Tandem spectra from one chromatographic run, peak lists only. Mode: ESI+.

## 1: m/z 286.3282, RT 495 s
{"msms": [[116.110, 40], [161.102, 21], [176.968, 27], [181.160, 22], [195.116, 20], [200.124, 20], [228.230, 25], [244.262, 25], [260.134, 22], [284.105, 24], [284.233, 22], [284.256, 37], [284.292, 100]]}

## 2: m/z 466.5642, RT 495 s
{"msms": [[95.096, 51], [126.138, 84], [181.045, 57], [187.085, 53], [203.176, 53], [212.986, 75], [217.955, 60], [230.060, 74], [252.971, 85], [271.317, 56], [274.166, 51], [305.198, 84], [309.178, 54], [324.227, 60], [347.165, 53], [363.996, 53], [366.236, 100], [387.394, 53], [388.186, 57], [390.283, 62], [410.154, 63], [414.260, 90], [446.342, 54], [448.341, 60], [463.288, 65]]}

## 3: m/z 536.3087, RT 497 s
{"msms": [[148.986, 90], [157.098, 74], [181.101, 84], [205.124, 87], [213.096, 84], [217.087, 85], [251.141, 97], [257.170, 74], [264.230, 77], [277.175, 75], [306.950, 74], [307.194, 92], [321.798, 84], [324.080, 75], [351.193, 79], [365.205, 80], [370.775, 82], [375.207, 77], [385.216, 90], [414.710, 74], [420.256, 77], [439.285, 89], [487.252, 74], [495.372, 74], [497.336, 90], [504.228, 100], [533.299, 74], [534.338, 93]]}

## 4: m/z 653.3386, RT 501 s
{"msms": [[111.039, 39], [121.101, 45], [151.004, 42], [203.142, 42], [216.922, 42], [313.272, 44], [315.107, 41], [393.198, 40], [431.225, 40], [519.224, 91], [519.347, 53], [539.279, 47], [548.243, 44], [554.236, 40], [567.965, 40], [593.283, 40], [603.270, 50], [608.379, 44], [616.862, 41], [619.286, 100], [620.278, 43], [629.287, 46], [633.273, 46], [635.284, 61], [650.465, 56], [650.911, 81], [651.380, 61], [651.432, 53]]}

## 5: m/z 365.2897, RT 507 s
{"msms": [[110.032, 26], [133.062, 15], [134.835, 14], [149.093, 19], [158.966, 39], [176.118, 14], [177.124, 100], [189.091, 15], [194.126, 91], [223.130, 26], [226.955, 21], [227.064, 15], [235.117, 23], [249.149, 19], [253.268, 14], [263.166, 20], [286.308, 21], [288.115, 15], [299.193, 17], [300.204, 14], [320.850, 14], [323.239, 15], [323.298, 14], [331.257, 16], [347.124, 16], [347.258, 30], [348.255, 23], [363.162, 22]]}

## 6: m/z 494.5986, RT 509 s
{"msms": [[147.034, 67], [172.093, 77], [207.096, 62], [208.105, 87], [209.201, 65], [214.187, 80], [220.930, 67], [237.044, 92], [240.124, 100], [242.285, 60], [270.314, 72], [281.094, 73], [285.146, 75], [288.914, 55], [292.966, 73], [316.964, 68], [321.195, 73], [323.264, 67], [347.257, 65], [357.140, 65], [413.255, 72], [446.165, 68], [452.269, 63], [454.231, 83], [455.152, 63], [457.213, 65], [492.321, 62]]}

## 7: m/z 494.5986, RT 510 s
{"msms": [[148.069, 16], [149.097, 21], [158.042, 15], [158.965, 16], [165.126, 16], [197.002, 16], [207.096, 100], [208.097, 16], [215.056, 15], [221.051, 19], [226.949, 38], [233.147, 16], [263.111, 16], [266.064, 15], [270.324, 21], [284.135, 15], [288.919, 69], [292.922, 18], [295.136, 16], [336.216, 17], [369.825, 17], [371.165, 24], [385.199, 22], [429.185, 16], [452.247, 19], [459.339, 16], [485.237, 19], [492.331, 20]]}

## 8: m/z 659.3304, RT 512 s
{"msms": [[95.049, 26], [161.056, 28], [179.026, 29], [226.948, 46], [263.133, 27], [292.128, 29], [318.927, 29], [331.162, 35], [339.284, 84], [341.293, 28], [347.691, 26], [356.907, 28], [365.189, 28], [400.198, 28], [425.417, 28], [451.245, 26], [462.677, 30], [508.841, 29], [545.769, 32], [556.341, 37], [604.786, 28], [625.373, 32], [655.279, 48], [656.273, 100], [656.674, 28], [657.272, 33], [657.354, 37], [657.439, 28]]}

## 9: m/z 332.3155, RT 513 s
{"msms": [[55.005, 20], [105.068, 100], [106.072, 40], [111.110, 18], [122.093, 50], [123.101, 22], [130.996, 19], [150.134, 18], [157.055, 20], [167.111, 30], [173.134, 25], [187.150, 24], [200.865, 20], [210.215, 19], [211.200, 19], [229.231, 26], [239.992, 26], [241.171, 19], [254.254, 26], [275.195, 25], [292.915, 19], [293.160, 26], [294.265, 24], [308.136, 23], [315.160, 20], [330.273, 19], [330.728, 22]]}

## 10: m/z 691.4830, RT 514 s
{"msms": [[147.111, 25], [149.022, 22], [151.021, 23], [175.148, 26], [243.119, 25], [245.044, 25], [245.187, 24], [257.163, 25], [289.173, 38], [291.204, 32], [304.163, 23], [320.226, 25], [349.196, 86], [350.199, 26], [351.221, 71], [352.215, 22], [360.299, 22], [361.232, 35], [382.233, 22], [406.228, 36], [477.242, 100], [478.239, 32], [518.359, 23], [519.293, 29], [547.314, 28], [557.836, 25], [637.306, 28], [660.275, 23]]}

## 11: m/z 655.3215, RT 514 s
{"msms": [[110.067, 25], [149.097, 22], [277.187, 23], [340.285, 38], [345.210, 33], [351.220, 45], [394.088, 24], [436.182, 23], [475.204, 30], [494.227, 31], [498.759, 25], [523.268, 26], [525.180, 37], [531.317, 25], [539.281, 33], [549.236, 26], [569.282, 30], [575.258, 53], [577.237, 26], [579.314, 23], [581.237, 56], [582.240, 24], [635.270, 29], [635.373, 23], [637.304, 96], [638.308, 88], [653.329, 100], [653.398, 23]]}

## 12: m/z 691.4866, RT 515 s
{"msms": [[175.069, 12], [177.042, 14], [181.085, 14], [195.116, 13], [235.123, 22], [236.138, 13], [241.124, 14], [277.177, 14], [318.195, 14], [337.188, 13], [349.196, 68], [350.202, 35], [356.118, 16], [361.237, 15], [381.206, 13], [393.072, 13], [405.222, 39], [406.227, 19], [437.168, 14], [453.268, 13], [477.250, 27], [498.283, 14], [520.327, 21], [586.339, 13], [617.365, 100], [617.424, 20], [618.361, 21], [619.371, 13]]}

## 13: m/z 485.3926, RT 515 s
{"msms": [[107.087, 63], [152.999, 75], [182.948, 69], [183.188, 81], [189.045, 68], [191.064, 73], [203.986, 90], [209.106, 71], [209.898, 98], [215.184, 80], [242.049, 64], [244.813, 68], [247.154, 66], [253.214, 73], [284.807, 81], [287.223, 69], [311.292, 64], [312.181, 73], [351.223, 86], [352.246, 68], [358.202, 71], [411.497, 100], [436.157, 73], [439.067, 68], [445.135, 69], [483.255, 76], [483.297, 86], [483.354, 71]]}

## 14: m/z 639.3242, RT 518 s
{"msms": [[170.967, 15], [179.068, 16], [226.954, 23], [235.996, 17], [358.212, 20], [393.087, 21], [416.384, 16], [424.177, 17], [475.206, 33], [477.190, 20], [482.229, 15], [503.253, 16], [505.215, 16], [524.286, 17], [526.350, 17], [551.280, 17], [556.364, 15], [561.248, 100], [562.247, 31], [563.248, 24], [564.303, 17], [581.245, 16], [590.229, 19], [593.278, 17], [595.171, 17], [621.263, 73], [622.267, 30], [637.304, 20]]}

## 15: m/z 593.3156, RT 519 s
{"msms": [[181.087, 34], [189.132, 32], [207.096, 36], [212.147, 32], [226.947, 96], [291.731, 33], [338.875, 32], [357.193, 34], [390.873, 32], [415.119, 42], [450.185, 39], [450.793, 36], [457.154, 43], [459.237, 33], [460.227, 36], [462.240, 35], [463.238, 39], [466.873, 35], [487.419, 34], [505.220, 45], [525.285, 33], [533.255, 100], [535.270, 43], [560.292, 36], [563.293, 34], [563.359, 40], [566.107, 33], [590.426, 36]]}

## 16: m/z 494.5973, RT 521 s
{"msms": [[105.067, 64], [131.065, 57], [141.060, 64], [159.118, 70], [166.102, 70], [177.132, 57], [184.881, 62], [209.132, 59], [226.954, 83], [242.280, 90], [251.094, 72], [257.100, 59], [275.900, 71], [280.241, 69], [288.923, 95], [307.219, 64], [346.139, 84], [356.913, 100], [366.701, 62], [370.174, 65], [385.172, 57], [406.270, 75], [407.258, 62], [439.757, 57], [464.233, 57], [478.362, 75], [480.301, 64], [484.716, 81]]}

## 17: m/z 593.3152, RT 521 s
{"msms": [[135.064, 31], [145.098, 31], [224.904, 38], [226.952, 38], [231.143, 38], [247.064, 36], [274.876, 31], [275.113, 34], [281.194, 32], [363.234, 33], [385.290, 32], [388.846, 32], [402.037, 34], [420.289, 34], [461.234, 34], [461.895, 31], [462.220, 40], [472.226, 35], [477.252, 34], [492.267, 35], [505.221, 38], [533.252, 100], [534.257, 46], [535.258, 32], [546.863, 34], [558.481, 32], [562.255, 35], [565.268, 35]]}

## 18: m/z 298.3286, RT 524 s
{"msms": [[88.050, 54], [107.083, 54], [117.068, 62], [123.081, 62], [125.132, 54], [133.087, 54], [137.128, 59], [151.145, 59], [163.911, 49], [171.134, 69], [184.888, 59], [185.125, 50], [197.137, 69], [208.939, 56], [215.886, 54], [220.978, 77], [221.786, 62], [228.236, 100], [230.997, 54], [233.196, 62], [237.124, 65], [241.901, 54], [256.170, 50], [257.242, 88], [258.274, 50], [266.191, 53], [274.984, 53], [282.277, 51]]}

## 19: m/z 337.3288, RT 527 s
{"msms": [[113.131, 34], [120.083, 34], [127.144, 48], [141.163, 39], [142.169, 37], [143.055, 34], [145.055, 32], [163.112, 32], [170.058, 47], [195.211, 43], [217.201, 37], [236.095, 36], [241.245, 33], [253.286, 35], [271.169, 34], [276.727, 34], [284.139, 47], [291.184, 35], [295.188, 51], [297.316, 100], [304.101, 35], [306.065, 41], [314.203, 35], [317.197, 41], [323.297, 37], [324.324, 33], [335.223, 32], [335.702, 38]]}

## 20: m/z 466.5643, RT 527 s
{"msms": [[137.052, 84], [150.101, 100], [161.127, 72], [175.075, 66], [189.094, 57], [190.097, 88], [205.116, 66], [214.251, 67], [217.119, 66], [227.202, 66], [240.266, 67], [241.106, 66], [242.278, 72], [257.183, 75], [258.151, 62], [275.192, 67], [337.309, 59], [355.784, 62], [357.141, 75], [394.870, 67], [398.890, 57], [399.192, 64], [400.338, 90], [412.152, 79], [461.116, 59], [463.307, 66], [464.280, 62], [464.319, 80]]}

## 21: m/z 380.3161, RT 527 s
{"msms": [[107.963, 42], [140.064, 52], [147.941, 46], [219.150, 61], [226.957, 52], [231.019, 42], [239.019, 42], [240.168, 54], [268.143, 40], [295.196, 100], [301.210, 54], [302.219, 40], [309.200, 46], [313.196, 31], [314.242, 45], [324.249, 55], [335.899, 55], [337.296, 46], [338.313, 45], [339.230, 54], [341.158, 47], [357.178, 46], [363.177, 45], [364.202, 51], [377.168, 39], [378.293, 39], [378.406, 51]]}

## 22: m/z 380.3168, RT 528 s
{"msms": [[149.020, 24], [177.124, 21], [215.246, 25], [223.009, 26], [251.160, 29], [254.039, 27], [264.929, 23], [295.191, 100], [296.201, 26], [301.212, 30], [302.213, 47], [304.149, 23], [313.170, 21], [313.208, 23], [331.210, 29], [337.293, 27], [339.304, 27], [351.264, 30], [359.205, 24]]}

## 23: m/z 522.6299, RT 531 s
{"msms": [[165.128, 66], [166.086, 61], [203.142, 63], [203.176, 71], [219.094, 58], [235.091, 97], [244.931, 70], [251.024, 59], [251.163, 61], [268.087, 59], [292.315, 62], [295.157, 87], [315.089, 68], [347.187, 59], [359.710, 61], [378.196, 61], [379.293, 59], [384.309, 71], [388.900, 59], [419.245, 83], [426.250, 71], [439.238, 59], [490.305, 63], [497.080, 62], [497.604, 70], [503.298, 88], [520.335, 100], [520.584, 89]]}

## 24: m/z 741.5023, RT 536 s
{"msms": [[153.063, 11], [165.095, 11], [215.143, 11], [226.950, 17], [311.127, 10], [317.106, 11], [349.195, 27], [351.208, 12], [375.071, 11], [405.224, 32], [406.223, 17], [419.258, 10], [451.333, 11], [477.259, 18], [507.212, 11], [511.831, 10], [545.368, 11], [571.321, 22], [572.325, 12], [602.927, 10], [612.346, 12], [653.361, 100], [654.363, 42], [655.367, 15], [695.400, 12], [696.433, 11], [723.438, 12], [738.199, 10]]}

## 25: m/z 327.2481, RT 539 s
{"msms": [[95.078, 15], [111.078, 16], [139.106, 15], [141.131, 13], [151.143, 15], [161.127, 14], [182.161, 14], [183.064, 16], [200.175, 14], [209.190, 16], [215.147, 13], [242.108, 15], [247.233, 14], [248.248, 14], [250.249, 14], [265.249, 39], [266.253, 33], [281.158, 16], [284.292, 46], [284.874, 18], [285.301, 14], [286.307, 17], [294.750, 14], [295.164, 16], [306.190, 14], [324.329, 40], [325.138, 15], [325.328, 100]]}

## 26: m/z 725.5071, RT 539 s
{"msms": [[133.025, 34], [211.215, 29], [213.184, 28], [226.950, 38], [230.033, 30], [245.062, 32], [265.198, 32], [266.152, 40], [267.068, 29], [274.222, 30], [277.084, 33], [292.236, 37], [302.233, 39], [303.195, 28], [321.209, 100], [349.201, 86], [357.227, 28], [367.265, 30], [385.204, 31], [389.238, 43], [406.233, 42], [432.081, 30], [443.862, 30], [561.301, 48], [603.466, 37], [624.265, 28], [629.347, 30], [722.529, 48]]}

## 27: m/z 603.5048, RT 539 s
{"msms": [[149.136, 8], [163.104, 8], [164.074, 8], [165.123, 9], [211.163, 7], [223.098, 7], [226.941, 8], [231.174, 9], [248.157, 7], [260.179, 7], [275.170, 10], [276.154, 7], [277.180, 15], [279.142, 8], [321.208, 100], [321.274, 9], [322.207, 16], [325.212, 8], [339.215, 63], [377.269, 10], [515.293, 7], [551.358, 8], [561.396, 7], [564.418, 7], [588.327, 8], [600.409, 7], [601.363, 10], [601.408, 9]]}

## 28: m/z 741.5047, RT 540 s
{"msms": [[164.041, 3], [349.197, 16], [350.201, 5], [405.225, 7], [406.222, 4], [477.247, 9], [478.250, 3], [491.261, 4], [533.302, 4], [535.283, 4], [571.325, 31], [572.328, 12], [573.331, 5], [575.318, 4], [611.356, 6], [612.360, 10], [613.365, 4], [623.357, 3], [629.367, 5], [630.371, 3], [641.366, 4], [652.357, 3], [653.367, 100], [654.368, 38], [655.372, 15], [723.445, 28], [724.445, 8], [725.451, 4]]}

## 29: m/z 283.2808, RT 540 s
{"msms": [[95.084, 15], [97.098, 16], [107.085, 30], [111.079, 15], [115.074, 16], [125.095, 24], [125.130, 14], [129.089, 17], [135.115, 36], [139.111, 35], [143.105, 15], [149.129, 32], [151.148, 16], [153.123, 23], [154.129, 18], [163.146, 25], [165.163, 19], [167.143, 31], [171.136, 24], [177.162, 31], [181.157, 32], [185.184, 15], [191.180, 14], [195.171, 19], [199.170, 14], [209.187, 23], [247.240, 100], [265.251, 90]]}

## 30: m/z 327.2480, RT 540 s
{"msms": [[97.068, 49], [129.086, 40], [140.114, 41], [143.031, 58], [151.146, 33], [164.148, 39], [164.975, 39], [166.174, 43], [171.139, 44], [172.138, 48], [177.164, 33], [186.082, 46], [195.169, 39], [199.168, 34], [200.164, 41], [200.231, 50], [223.202, 45], [247.233, 60], [248.249, 74], [265.247, 65], [266.259, 100], [269.337, 39], [284.283, 61], [285.113, 29], [293.178, 36], [307.180, 49], [325.243, 43]]}

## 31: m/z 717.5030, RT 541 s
{"msms": [[263.131, 22], [323.183, 32], [335.181, 28], [349.200, 45], [350.207, 17], [391.207, 16], [394.308, 16], [405.220, 53], [421.219, 18], [433.274, 25], [464.243, 18], [477.243, 38], [478.253, 27], [479.228, 21], [491.262, 17], [519.278, 18], [533.304, 40], [547.320, 37], [589.330, 42], [590.331, 20], [601.378, 31], [617.365, 17], [618.377, 34], [629.365, 100], [630.371, 48], [699.435, 19], [700.450, 27], [715.430, 22]]}

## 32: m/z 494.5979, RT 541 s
{"msms": [[153.093, 55], [158.960, 48], [181.125, 47], [189.083, 51], [207.942, 50], [211.062, 45], [211.105, 40], [226.956, 43], [239.086, 53], [242.283, 100], [247.239, 40], [251.141, 41], [271.314, 49], [324.174, 53], [327.224, 33], [347.918, 69], [366.218, 45], [399.093, 45], [419.315, 57], [429.176, 53], [430.304, 48], [453.782, 58], [457.197, 45], [481.082, 69], [491.179, 47], [491.289, 32], [491.400, 42]]}

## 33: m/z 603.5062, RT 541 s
{"msms": [[135.076, 8], [135.115, 8], [137.054, 12], [143.005, 8], [159.113, 7], [223.146, 7], [231.106, 7], [249.152, 8], [252.111, 9], [264.926, 7], [277.178, 22], [289.075, 8], [289.184, 8], [320.151, 9], [321.208, 100], [322.213, 40], [323.216, 9], [327.236, 8], [339.217, 51], [341.236, 9], [348.182, 9], [351.207, 11], [383.241, 8], [465.229, 9], [552.335, 8], [569.350, 11], [600.374, 8], [601.371, 17]]}

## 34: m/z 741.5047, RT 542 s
{"msms": [[225.072, 4], [323.180, 6], [349.197, 24], [405.223, 16], [406.231, 4], [421.223, 5], [477.246, 19], [491.260, 6], [531.296, 9], [532.302, 5], [571.323, 47], [572.329, 28], [573.338, 8], [575.315, 6], [611.357, 14], [612.362, 19], [613.372, 6], [623.359, 5], [625.372, 4], [629.362, 4], [641.360, 4], [653.367, 100], [654.370, 41], [655.374, 14], [723.447, 27], [724.454, 13], [725.451, 7], [739.417, 4]]}

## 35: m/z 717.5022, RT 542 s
{"msms": [[137.068, 14], [138.030, 13], [164.038, 24], [211.055, 17], [323.181, 30], [331.207, 13], [349.194, 49], [350.202, 23], [380.236, 13], [391.205, 19], [405.224, 15], [464.235, 14], [477.246, 41], [478.252, 16], [491.277, 18], [505.287, 17], [547.337, 14], [577.336, 24], [581.324, 16], [587.361, 13], [589.332, 36], [599.255, 13], [601.359, 16], [629.366, 100], [630.369, 29], [699.439, 18], [700.455, 19], [715.418, 19]]}

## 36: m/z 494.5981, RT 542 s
{"msms": [[142.162, 62], [165.129, 100], [190.043, 88], [197.115, 86], [209.081, 60], [216.047, 79], [240.060, 72], [242.284, 86], [265.137, 66], [288.915, 88], [321.203, 81], [333.111, 76], [333.220, 98], [339.205, 64], [349.160, 74], [351.231, 71], [368.251, 83], [375.123, 81], [381.044, 88], [385.861, 60], [423.180, 74], [427.325, 79], [429.170, 74], [449.282, 72], [459.059, 79], [463.286, 64], [463.338, 76], [482.751, 79]]}

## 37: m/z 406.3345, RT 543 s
{"msms": [[118.938, 8], [123.114, 9], [131.083, 8], [135.076, 8], [137.061, 8], [175.148, 8], [203.182, 10], [218.164, 10], [269.882, 11], [276.209, 12], [279.118, 9], [302.260, 10], [311.257, 8], [313.956, 8], [321.211, 100], [327.226, 22], [328.230, 15], [331.119, 9], [339.221, 49], [340.220, 15], [340.261, 18], [341.211, 9], [343.226, 10], [359.253, 11], [360.317, 9], [362.232, 9], [364.174, 10], [403.174, 11]]}

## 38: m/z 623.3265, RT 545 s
{"msms": [[219.097, 30], [285.028, 33], [291.156, 38], [294.108, 37], [313.272, 30], [337.042, 31], [340.367, 32], [357.163, 29], [362.926, 34], [368.800, 34], [382.918, 29], [420.893, 32], [463.215, 54], [464.215, 34], [465.219, 32], [519.245, 29], [535.220, 30], [535.268, 78], [536.268, 38], [554.321, 35], [562.783, 34], [563.263, 100], [564.268, 83], [577.242, 42], [586.359, 30], [593.266, 32], [603.348, 29], [621.431, 67]]}

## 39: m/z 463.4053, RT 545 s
{"msms": [[113.059, 42], [137.053, 45], [139.077, 45], [173.094, 38], [177.091, 98], [180.109, 48], [185.076, 40], [189.091, 47], [242.281, 65], [243.287, 44], [253.091, 48], [270.314, 38], [293.198, 39], [307.288, 40], [319.265, 38], [329.282, 49], [337.158, 41], [346.679, 49], [403.362, 67], [405.367, 42], [417.275, 42], [417.413, 44], [427.352, 59], [428.372, 38], [445.368, 100], [446.377, 73], [459.724, 57], [461.295, 46]]}

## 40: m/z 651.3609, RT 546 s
{"msms": [[357.235, 5], [460.231, 4], [461.233, 6], [473.193, 5], [474.230, 7], [475.209, 5], [500.225, 5], [515.242, 6], [516.243, 4], [517.253, 5], [534.250, 4], [557.273, 5], [561.285, 77], [562.287, 37], [563.292, 8], [564.283, 6], [574.289, 6], [589.281, 100], [590.283, 37], [591.184, 4], [591.291, 33], [592.298, 14], [593.300, 5], [601.277, 22], [602.285, 11], [633.308, 4], [649.394, 5], [649.446, 11]]}

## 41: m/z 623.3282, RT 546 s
{"msms": [[136.005, 17], [187.085, 15], [226.096, 22], [263.128, 15], [286.944, 16], [334.092, 15], [378.166, 19], [408.709, 15], [436.223, 17], [463.202, 26], [475.218, 15], [475.862, 16], [489.221, 24], [508.232, 20], [535.229, 19], [535.264, 50], [549.249, 26], [552.383, 17], [563.260, 100], [564.266, 47], [565.266, 21], [568.272, 16], [580.272, 19], [588.270, 18], [591.247, 17], [595.293, 16], [620.360, 16], [621.409, 16]]}

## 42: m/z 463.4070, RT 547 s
{"msms": [[109.068, 47], [111.079, 32], [139.072, 79], [148.969, 29], [149.054, 31], [151.070, 34], [165.047, 48], [165.090, 31], [168.074, 40], [169.884, 44], [177.091, 79], [178.090, 60], [193.081, 38], [203.106, 29], [204.100, 29], [217.125, 38], [219.215, 40], [262.161, 36], [267.137, 31], [277.280, 31], [332.178, 33], [333.238, 31], [400.390, 43], [416.187, 33], [419.674, 47], [427.363, 42], [445.371, 100], [446.370, 52]]}

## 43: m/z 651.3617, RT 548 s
{"msms": [[461.230, 4], [462.232, 4], [472.224, 4], [473.228, 5], [474.233, 4], [487.244, 3], [488.238, 4], [490.228, 3], [517.251, 5], [533.245, 5], [533.294, 4], [545.241, 3], [561.283, 60], [562.286, 24], [563.283, 11], [574.289, 4], [575.293, 4], [577.273, 3], [589.279, 100], [590.281, 48], [591.291, 29], [592.293, 12], [601.278, 23], [602.282, 11], [633.307, 4], [634.312, 5]]}

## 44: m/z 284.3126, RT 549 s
{"msms": [[115.927, 81], [200.989, 65], [222.878, 67], [236.982, 67], [247.236, 100], [279.737, 64]]}

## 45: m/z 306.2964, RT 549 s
{"msms": [[91.061, 100], [158.962, 70], [165.087, 88], [228.279, 82], [234.025, 100], [240.155, 74]]}

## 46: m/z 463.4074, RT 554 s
{"msms": [[148.149, 38], [162.091, 36], [163.073, 36], [165.087, 35], [165.164, 32], [167.068, 31], [168.067, 44], [177.086, 62], [183.067, 31], [189.118, 34], [193.097, 33], [199.089, 31], [201.116, 31], [277.220, 37], [289.288, 34], [335.255, 38], [365.265, 36], [377.210, 34], [385.233, 32], [385.340, 50], [398.305, 31], [399.365, 39], [403.355, 66], [427.356, 50], [438.200, 37], [445.361, 100], [446.365, 43], [461.290, 52]]}

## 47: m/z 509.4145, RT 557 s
{"msms": [[193.079, 55], [200.101, 49], [235.025, 52], [253.122, 49], [255.191, 57], [311.291, 48], [312.705, 43], [315.014, 65], [363.198, 100], [393.185, 44], [417.221, 60], [441.296, 45], [443.167, 59], [465.059, 65], [467.986, 54], [470.137, 44], [474.320, 46], [492.559, 44], [507.324, 29], [507.808, 55]]}

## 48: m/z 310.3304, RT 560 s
{"msms": [[107.958, 95], [111.112, 67], [127.110, 68], [131.081, 70], [142.116, 86], [142.946, 65], [153.021, 73], [156.139, 65], [170.148, 64], [184.889, 68], [185.176, 67], [188.870, 71], [198.225, 62], [216.018, 67], [226.216, 77], [229.837, 85], [232.849, 67], [233.010, 73], [264.848, 67], [271.263, 71], [271.999, 83], [273.133, 100], [280.161, 83], [283.790, 98], [287.156, 71], [288.947, 68], [307.149, 71], [308.224, 70]]}

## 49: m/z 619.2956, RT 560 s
{"msms": [[184.892, 21], [257.100, 19], [273.077, 19], [338.952, 19], [403.207, 24], [407.216, 33], [418.899, 19], [436.237, 23], [447.204, 22], [460.223, 19], [462.207, 21], [499.209, 23], [503.249, 24], [504.253, 26], [506.235, 22], [527.352, 19], [535.274, 24], [545.250, 100], [564.266, 22], [565.289, 28], [573.242, 73], [574.247, 22], [577.265, 24], [585.878, 22], [591.266, 29], [605.277, 39], [616.376, 23], [617.362, 32]]}

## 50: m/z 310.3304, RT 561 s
{"msms": [[103.927, 45], [114.088, 35], [128.106, 38], [130.119, 37], [142.119, 40], [144.166, 41], [170.164, 54], [179.175, 38], [181.157, 32], [184.171, 38], [188.154, 38], [198.184, 35], [202.117, 35], [220.091, 57], [221.226, 33], [228.749, 43], [235.193, 47], [237.154, 52], [242.920, 32], [251.161, 34], [256.044, 43], [256.264, 100], [263.105, 42], [272.261, 34], [273.179, 33], [283.823, 46], [285.102, 39], [305.135, 36]]}

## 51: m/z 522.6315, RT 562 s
{"msms": [[161.062, 51], [185.133, 77], [207.064, 60], [230.949, 51], [251.192, 66], [270.308, 50], [273.047, 74], [277.173, 66], [327.046, 51], [327.205, 70], [386.240, 63], [407.502, 51], [410.730, 50], [416.974, 66], [453.294, 51], [456.269, 61], [456.826, 90], [458.154, 54], [465.520, 50], [480.283, 64], [489.323, 59], [519.295, 50], [520.307, 53], [520.578, 100]]}

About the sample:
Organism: Cyanobacteria
Instrument: maXis
Preparation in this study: Cyanobacterial extracts fractionated in 96-well plates, analyzed by LC-ESI-qToF MS/MS on a maXis instrument.
Run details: method: LC-ESI-qToF MS/MS, maXis
Dataset: Cyanobacteria
MassIVE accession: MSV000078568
